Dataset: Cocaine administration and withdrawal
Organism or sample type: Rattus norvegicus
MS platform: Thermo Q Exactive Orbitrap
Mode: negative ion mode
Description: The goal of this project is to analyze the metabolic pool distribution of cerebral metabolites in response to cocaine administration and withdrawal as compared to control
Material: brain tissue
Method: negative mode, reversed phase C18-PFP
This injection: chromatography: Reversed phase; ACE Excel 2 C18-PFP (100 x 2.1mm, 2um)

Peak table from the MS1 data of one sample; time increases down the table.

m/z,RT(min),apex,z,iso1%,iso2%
400.1,0.65,4.7e4,-,-,-
382.1,0.65,4.5e4,-,-,-
457.9,0.65,4.4e4,-,-,-
388.9,0.65,4.1e4,1,36,-
317.2,0.65,3.9e4,-,-,-
332.1,0.66,2.1e5,-,-,-
118.1,0.66,1.7e5,-,-,-
305.1,0.66,1.3e5,1,17,-
298.1,0.66,1.3e5,1,27,-
318.1,0.66,1.2e5,1,26,-
286.1,0.66,8.9e4,-,-,-
304.0,0.66,7.2e4,-,-,-
179.0,0.66,2.5e6,1,8,2
359.0,0.66,3.8e5,1,14,-
325.1,0.66,2.5e5,1,23,12
393.9,0.66,1.4e5,-,-,-
404.1,0.66,8.4e4,-,-,-
435.9,0.66,7.4e4,1,39,24
268.0,0.66,5.9e4,-,-,-
263.0,0.66,5.9e4,-,-,-
117.1,0.66,5.5e4,-,-,-
105.1,0.66,5.5e4,-,-,-
381.1,0.66,5.2e4,-,-,-
402.9,0.66,4.8e4,-,-,-
411.0,0.66,3.8e4,-,-,-
186.1,0.67,9.6e5,1,9,4
366.1,0.67,5.2e5,1,24,8
185.1,0.67,4.0e5,-,-,-
89.0,0.67,3.0e5,1,13,-
119.0,0.67,2.0e5,-,-,-
161.0,0.67,1.9e5,1,12,-
184.2,0.67,1.4e5,-,-,-
101.0,0.67,1.1e5,-,-,-
113.0,0.67,9.7e4,-,-,-
143.0,0.67,8.8e4,-,-,-
225.0,0.67,8.6e4,-,-,-
232.2,0.67,8.4e4,-,-,-
372.1,0.67,7.6e4,-,-,-
278.9,0.67,6.8e4,-,-,-
331.1,0.67,5.6e4,-,-,-
149.1,0.67,4.9e4,-,-,-
344.0,0.68,4.5e5,1,14,11
164.1,0.68,3.1e5,-,-,-
351.1,0.68,3.0e5,1,17,19
397.0,0.68,6.8e4,-,-,-
350.2,0.68,5.6e4,-,-,-
93.1,0.68,5.1e4,-,-,-
222.1,0.68,4.2e4,-,-,-
128.0,0.68,3.1e5,1,9,-
87.0,0.68,1.6e5,-,-,-
308.0,0.68,1.6e5,1,19,-
346.9,0.68,1.3e5,1,17,-
384.9,0.68,1.3e5,1,16,-
315.1,0.68,1.1e5,1,16,-
376.1,0.68,1.1e5,-,-,-
354.1,0.68,5.6e4,-,-,-
395.0,0.68,4.5e4,-,-,-
349.1,0.69,8.8e4,-,-,-
266.9,0.69,7.1e4,-,-,-
379.0,0.69,4.9e4,-,-,-
251.0,0.69,4.6e4,-,-,-
563.0,0.69,4.5e4,-,-,-
578.9,0.69,4.1e4,-,-,-
167.0,0.70,4.9e6,1,8,1
373.0,0.70,2.5e5,1,17,-
357.1,0.70,2.2e5,1,15,-
173.1,0.70,2.0e5,-,-,-
540.6,0.70,1.1e5,-,-,-
708.5,0.70,7.2e4,-,-,-
524.5,0.70,6.4e4,-,-,-
714.7,0.70,6.1e4,1,32,-
670.1,0.70,6.0e4,-,-,-
692.4,0.70,5.8e4,1,27,-
547.0,0.70,4.3e4,-,-,-
707.9,0.70,4.1e4,1,43,-
904.6,0.70,4.0e4,-,-,-
698.5,0.70,3.9e4,-,-,-
335.0,0.70,2.2e6,1,15,2
388.0,0.70,6.3e4,-,-,-
135.0,0.71,6.0e5,1,5,6
670.5,0.71,1.1e5,-,-,-
676.6,0.71,6.1e4,-,-,-
882.6,0.71,3.9e4,1,36,-
91.0,0.72,2.2e6,1,4,-
154.0,0.72,2.5e5,1,11,-
509.0,0.72,2.2e5,1,19,-
515.2,0.72,7.2e4,1,26,-
183.1,0.72,6.5e4,-,-,-
341.0,0.72,3.3e5,1,17,4
496.1,0.72,6.5e4,1,21,-
683.0,0.72,6.5e4,1,27,-
114.0,0.73,3.5e5,1,8,-
166.0,0.74,1.9e5,-,-,-
386.9,0.74,9.6e4,-,-,-
158.1,0.75,1.2e5,1,13,8
375.0,0.75,7.9e4,-,-,-
379.0,0.75,4.5e4,1,38,-
365.1,0.76,4.9e4,-,-,-
225.1,0.76,3.9e4,1,14,11
408.0,0.78,5.1e4,1,21,-
